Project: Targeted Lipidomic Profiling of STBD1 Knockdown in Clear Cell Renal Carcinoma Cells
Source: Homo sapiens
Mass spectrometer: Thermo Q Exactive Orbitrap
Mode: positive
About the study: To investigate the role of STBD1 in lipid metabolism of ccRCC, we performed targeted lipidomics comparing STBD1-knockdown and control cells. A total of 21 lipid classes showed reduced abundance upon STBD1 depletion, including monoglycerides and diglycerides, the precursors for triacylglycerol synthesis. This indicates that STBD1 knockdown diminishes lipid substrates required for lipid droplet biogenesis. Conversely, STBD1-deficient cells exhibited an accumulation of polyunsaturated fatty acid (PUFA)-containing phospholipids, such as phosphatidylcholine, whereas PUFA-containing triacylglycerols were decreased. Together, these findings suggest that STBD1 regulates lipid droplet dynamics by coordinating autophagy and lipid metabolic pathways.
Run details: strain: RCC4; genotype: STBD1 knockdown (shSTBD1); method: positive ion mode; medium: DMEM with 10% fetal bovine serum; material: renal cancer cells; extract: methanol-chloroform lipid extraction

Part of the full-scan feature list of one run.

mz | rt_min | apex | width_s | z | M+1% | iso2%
996.8948 | 16.49 | 9.9e4 | 8 | 1 | 65 | -
960.7956 | 16.49 | 7.4e4 | 7 | - | - | -
969.8678 | 16.49 | 7.3e4 | 10 | - | - | -
1008.8952 | 16.49 | 6.7e4 | 10 | 1 | 66 | -
235.2055 | 16.49 | 6.3e4 | 13 | - | - | -
283.2267 | 16.49 | 5.6e4 | 13 | - | - | -
665.4606 | 16.49 | 4.7e4 | 13 | - | - | -
252.2037 | 16.49 | 4.0e4 | 13 | - | - | -
377.3261 | 16.49 | 3.8e4 | 12 | - | - | -
488.8728 | 16.49 | 2.8e4 | 6 | - | - | -
919.7734 | 16.52 | 1.8e5 | 6 | - | - | -
454.2325 | 16.52 | 8.2e4 | 13 | - | - | -
948.7498 | 16.52 | 7.1e4 | 10 | - | - | -
939.7777 | 16.52 | 6.9e4 | 7 | - | - | -
440.2168 | 16.52 | 6.7e4 | 13 | - | - | -
293.2109 | 16.52 | 4.5e4 | 12 | - | - | -
220.9343 | 16.52 | 3.6e4 | 12 | - | - | -
358.3677 | 16.52 | 3.2e4 | 13 | - | - | -
908.8091 | 16.55 | 4.5e5 | 6 | 1 | 91 | -
914.8175 | 16.55 | 4.4e5 | 10 | 1 | 75 | -
914.7671 | 16.55 | 2.7e5 | 10 | - | - | -
887.7462 | 16.55 | 2.6e5 | 5 | - | - | -
1004.8641 | 16.55 | 1.9e5 | 13 | 1 | 94 | 41
352.8972 | 16.55 | 6.0e4 | 24 | - | - | -
269.2111 | 16.57 | 3.9e5 | 388 | - | - | -
383.3308 | 16.57 | 3.5e5 | 11 | 1 | 30 | -
1030.8798 | 16.57 | 1.7e5 | 8 | - | - | -
724.5279 | 16.57 | 1.7e5 | 8 | - | - | -
528.3089 | 16.57 | 1.6e5 | 8 | - | - | -
416.2152 | 16.57 | 1.4e5 | 286 | - | - | -
384.3474 | 16.57 | 1.3e5 | 226 | - | - | -
516.3324 | 16.57 | 1.3e5 | 29 | - | - | -
300.1445 | 16.57 | 1.3e5 | 61 | - | - | -
295.2269 | 16.57 | 1.2e5 | 238 | - | - | -
281.2473 | 16.57 | 8.8e4 | 29 | - | - | -
239.2244 | 16.57 | 8.2e4 | 18 | - | - | -
658.5102 | 16.57 | 7.9e4 | 24 | - | - | -
684.2043 | 16.57 | 6.5e4 | 29 | - | - | -
680.4803 | 16.57 | 6.0e4 | 27 | - | - | -
932.8645 | 16.60 | 6.0e5 | 6 | - | - | -
502.2932 | 16.60 | 5.4e5 | 8 | 1 | 35 | -
966.8481 | 16.60 | 4.9e5 | 6 | 1 | 47 | -
313.2736 | 16.60 | 4.8e5 | 10 | 1 | 23 | -
1741.5262 | 16.60 | 4.4e5 | 6 | - | - | -
944.8642 | 16.60 | 3.8e5 | 10 | 1 | 71 | -
867.8191 | 16.60 | 3.7e5 | 6 | - | - | -
940.8327 | 16.60 | 3.1e5 | 11 | 1 | 63 | -
939.7152 | 16.60 | 3.1e5 | 6 | 1 | 76 | 46
297.2425 | 16.60 | 2.6e5 | 322 | - | - | -
339.3454 | 16.60 | 2.3e5 | 231 | - | - | -
846.7028 | 16.60 | 2.2e5 | 6 | - | - | -
339.2891 | 16.60 | 1.9e5 | 6 | - | - | -
949.7459 | 16.60 | 1.8e5 | 8 | 1 | 84 | -
717.7347 | 16.60 | 1.7e5 | 82 | - | - | -
828.7863 | 16.60 | 1.3e5 | 6 | - | - | -
625.5206 | 16.60 | 1.1e5 | 6 | - | - | -
496.4213 | 16.60 | 1.0e5 | 249 | - | - | -
256.2635 | 16.60 | 1.0e5 | 249 | - | - | -
206.1895 | 16.60 | 1.0e5 | 10 | - | - | -
279.1592 | 16.60 | 9.2e4 | 185 | - | - | -
280.2350 | 16.60 | 8.4e4 | 13 | - | - | -
229.1433 | 16.60 | 7.4e4 | 14 | - | - | -
986.9111 | 16.62 | 4.5e5 | 8 | 1 | 64 | -
923.7484 | 16.62 | 3.8e5 | 8 | 1 | 53 | -
575.5033 | 16.62 | 3.2e5 | 8 | 1 | 49 | -
973.8993 | 16.62 | 2.6e5 | 8 | - | - | -
972.8956 | 16.62 | 2.5e5 | 11 | - | - | -
601.5196 | 16.62 | 2.5e5 | 11 | - | - | -
523.6007 | 16.62 | 8.3e4 | 24 | - | - | -
237.2213 | 16.62 | 7.9e4 | 239 | - | - | -
408.3683 | 16.62 | 7.6e4 | 42 | - | - | -
285.2058 | 16.62 | 7.1e4 | 32 | - | - | -
392.2876 | 16.62 | 6.5e4 | 26 | - | - | -
666.5067 | 16.62 | 5.3e4 | 13 | - | - | -
915.7773 | 16.65 | 3.8e5 | 10 | 1 | 63 | -
500.2774 | 16.65 | 1.6e5 | 5 | - | - | -
277.2160 | 16.65 | 6.5e4 | 29 | - | - | -
889.7623 | 16.68 | 3.4e5 | 11 | - | - | -
858.7915 | 16.68 | 1.7e5 | 14 | - | - | -
1039.9487 | 16.68 | 5.4e4 | 6 | - | - | -
278.8929 | 16.68 | 4.3e4 | 6 | - | - | -
432.2379 | 16.68 | 4.0e4 | 6 | - | - | -
556.3398 | 16.71 | 5.1e4 | 7 | - | - | -
563.5400 | 16.73 | 6.8e5 | 8 | 1 | 50 | -
839.7466 | 16.73 | 6.7e5 | 8 | 1 | 48 | 14
535.5087 | 16.73 | 6.6e5 | 8 | - | - | -
1006.8797 | 16.73 | 6.3e5 | 8 | 1 | 89 | -
985.8196 | 16.73 | 6.2e5 | 7 | 1 | 81 | 18
921.7882 | 16.73 | 5.8e5 | 7 | 1 | 57 | -
1721.4683 | 16.73 | 5.2e5 | 5 | - | - | -
591.5349 | 16.73 | 3.9e5 | 7 | 1 | 37 | -
565.5195 | 16.73 | 2.9e5 | 7 | 1 | 43 | -
791.7484 | 16.73 | 1.9e5 | 5 | - | - | -
526.2928 | 16.73 | 1.8e5 | 8 | - | - | -
1011.8350 | 16.73 | 1.8e5 | 7 | 1 | 75 | -
1009.8907 | 16.73 | 8.3e4 | 7 | - | - | -
1040.0694 | 16.73 | 7.9e4 | 10 | - | - | -
996.8919 | 16.73 | 7.3e4 | 10 | - | - | -
235.2053 | 16.73 | 7.0e4 | 10 | - | - | -
557.5753 | 16.73 | 5.0e4 | 7 | - | - | -
488.3946 | 16.73 | 3.3e4 | 8 | - | - | -
782.7596 | 16.76 | 6.5e5 | 5 | - | - | -
520.5385 | 16.76 | 4.4e5 | 16 | - | - | -
561.5244 | 16.76 | 3.6e5 | 6 | 1 | 40 | -
865.7636 | 16.76 | 2.4e5 | 6 | 1 | 68 | -
499.0172 | 16.76 | 1.4e5 | 6 | 2 | 79 | -
817.7652 | 16.76 | 1.1e5 | 8 | - | - | -
947.8038 | 16.76 | 7.3e4 | 6 | - | - | -
590.5588 | 16.76 | 7.1e4 | 8 | - | - | -
540.5353 | 16.76 | 4.8e4 | 7 | - | - | -
318.2997 | 16.76 | 3.3e4 | 10 | - | - | -
663.4544 | 16.79 | 4.5e5 | 284 | 1 | 47 | 16
886.8222 | 16.79 | 3.6e5 | 16 | 1 | 52 | -
929.9849 | 16.79 | 3.3e5 | 8 | 1 | 74 | 23
942.8481 | 16.79 | 3.2e5 | 13 | 1 | 79 | -
294.9516 | 16.79 | 3.1e5 | 10 | - | - | -
274.2740 | 16.79 | 2.6e5 | 91 | - | - | -
482.4057 | 16.79 | 2.0e5 | 310 | - | - | -
219.2106 | 16.79 | 2.0e5 | 10 | - | - | -
391.2844 | 16.79 | 1.9e5 | 281 | - | - | -
217.1949 | 16.79 | 1.5e5 | 8 | - | - | -
1033.8983 | 16.79 | 9.0e4 | 14 | - | - | -
778.5739 | 16.79 | 7.6e4 | 6 | - | - | -
428.3851 | 16.79 | 7.2e4 | 8 | - | - | -
962.8548 | 16.79 | 6.9e4 | 8 | - | - | -
302.3054 | 16.79 | 6.8e4 | 141 | - | - | -
394.3531 | 16.79 | 6.4e4 | 88 | - | - | -
377.3263 | 16.79 | 5.6e4 | 78 | - | - | -
899.8264 | 16.79 | 4.2e4 | 8 | - | - | -
936.8412 | 16.81 | 4.1e5 | 6 | - | - | -
968.8636 | 16.81 | 1.6e5 | 11 | 1 | 90 | -
528.3092 | 16.81 | 9.8e4 | 10 | - | - | -
791.8101 | 16.81 | 4.2e4 | 27 | - | - | -
631.5665 | 16.84 | 5.3e5 | 5 | 1 | 62 | -
521.0401 | 16.84 | 4.5e5 | 13 | - | - | -
702.5427 | 16.84 | 3.6e5 | 8 | 1 | 33 | -
502.2929 | 16.84 | 3.5e5 | 10 | - | - | -
752.5592 | 16.84 | 2.0e5 | 10 | - | - | -
903.7827 | 16.84 | 1.8e5 | 11 | - | - | -
521.5420 | 16.84 | 1.3e5 | 16 | - | - | -
227.1274 | 16.84 | 9.8e4 | 14 | - | - | -
575.5397 | 16.84 | 9.2e4 | 6 | - | - | -
584.4739 | 16.84 | 8.8e4 | 228 | - | - | -
269.2473 | 16.84 | 7.6e4 | 24 | - | - | -
558.0769 | 16.84 | 7.6e4 | 13 | - | - | -
439.3821 | 16.84 | 6.6e4 | 60 | - | - | -
293.2107 | 16.84 | 6.6e4 | 21 | - | - | -
263.2369 | 16.84 | 6.2e4 | 91 | - | - | -
228.2320 | 16.84 | 5.8e4 | 26 | - | - | -
209.1534 | 16.84 | 5.2e4 | 66 | - | - | -
720.5542 | 16.84 | 5.0e4 | 29 | - | - | -
257.1743 | 16.84 | 4.8e4 | 16 | - | - | -
281.2108 | 16.84 | 3.8e4 | 15 | - | - | -
899.7454 | 16.87 | 6.1e5 | 6 | 1 | 68 | -
946.8789 | 16.87 | 5.9e5 | 6 | 1 | 69 | -
974.9117 | 16.87 | 5.6e5 | 6 | 1 | 75 | -
895.8507 | 16.87 | 4.9e5 | 6 | - | - | -
480.3082 | 16.87 | 4.5e5 | 8 | 1 | 34 | -
925.7626 | 16.87 | 4.0e5 | 6 | 1 | 54 | -
822.7897 | 16.87 | 3.7e5 | 6 | - | - | -
960.8977 | 16.87 | 3.3e5 | 6 | 1 | 67 | -
848.8061 | 16.87 | 2.7e5 | 6 | 1 | 59 | -
339.2893 | 16.87 | 2.4e5 | 8 | 1 | 29 | -
967.7466 | 16.87 | 1.8e5 | 6 | - | - | -
549.5245 | 16.87 | 1.8e5 | 5 | - | - | -
969.0042 | 16.87 | 1.5e5 | 6 | - | - | -
1014.9420 | 16.87 | 1.5e5 | 10 | 1 | 64 | -
994.8796 | 16.87 | 1.5e5 | 8 | 1 | 89 | -
972.8964 | 16.87 | 1.4e5 | 10 | - | - | -
523.5088 | 16.87 | 1.3e5 | 6 | - | - | -
964.8696 | 16.87 | 1.3e5 | 13 | - | - | -
556.4427 | 16.87 | 1.1e5 | 254 | - | - | -
311.2215 | 16.87 | 1.0e5 | 35 | - | - | -
355.2840 | 16.87 | 9.2e4 | 47 | - | - | -
255.1951 | 16.87 | 9.1e4 | 24 | - | - | -
488.3010 | 16.87 | 8.4e4 | 19 | - | - | -
485.4680 | 16.87 | 7.8e4 | 34 | - | - | -
237.1845 | 16.87 | 7.6e4 | 37 | - | - | -
265.2159 | 16.87 | 7.4e4 | 27 | - | - | -
474.2689 | 16.87 | 6.1e4 | 14 | - | - | -
283.2632 | 16.87 | 5.9e4 | 236 | - | - | -
512.5040 | 16.87 | 5.5e4 | 21 | - | - | -
873.7306 | 16.89 | 4.4e5 | 6 | - | - | -
943.8091 | 16.89 | 2.5e5 | 10 | 1 | 86 | -
746.6810 | 16.89 | 1.6e5 | 8 | - | - | -
452.3949 | 16.89 | 1.4e5 | 106 | - | - | -
1032.8963 | 16.89 | 1.3e5 | 14 | - | - | -
614.4845 | 16.89 | 1.1e5 | 248 | - | - | -
424.3636 | 16.89 | 9.8e4 | 246 | - | - | -
241.2160 | 16.89 | 8.4e4 | 97 | - | - | -
600.4687 | 16.89 | 8.0e4 | 21 | - | - | -
874.8233 | 16.89 | 7.4e4 | 13 | - | - | -
344.3153 | 16.89 | 6.3e4 | 13 | - | - | -
536.5772 | 16.89 | 5.9e4 | 48 | - | - | -
239.2004 | 16.89 | 5.0e4 | 51 | - | - | -
358.3680 | 16.89 | 4.2e4 | 81 | - | - | -
961.8197 | 16.92 | 3.8e5 | 6 | 1 | 67 | -
917.7937 | 16.92 | 3.0e5 | 8 | 1 | 74 | -
680.4811 | 16.92 | 5.1e4 | 68 | - | - | -
765.5784 | 16.94 | 2.9e5 | 327 | - | - | -
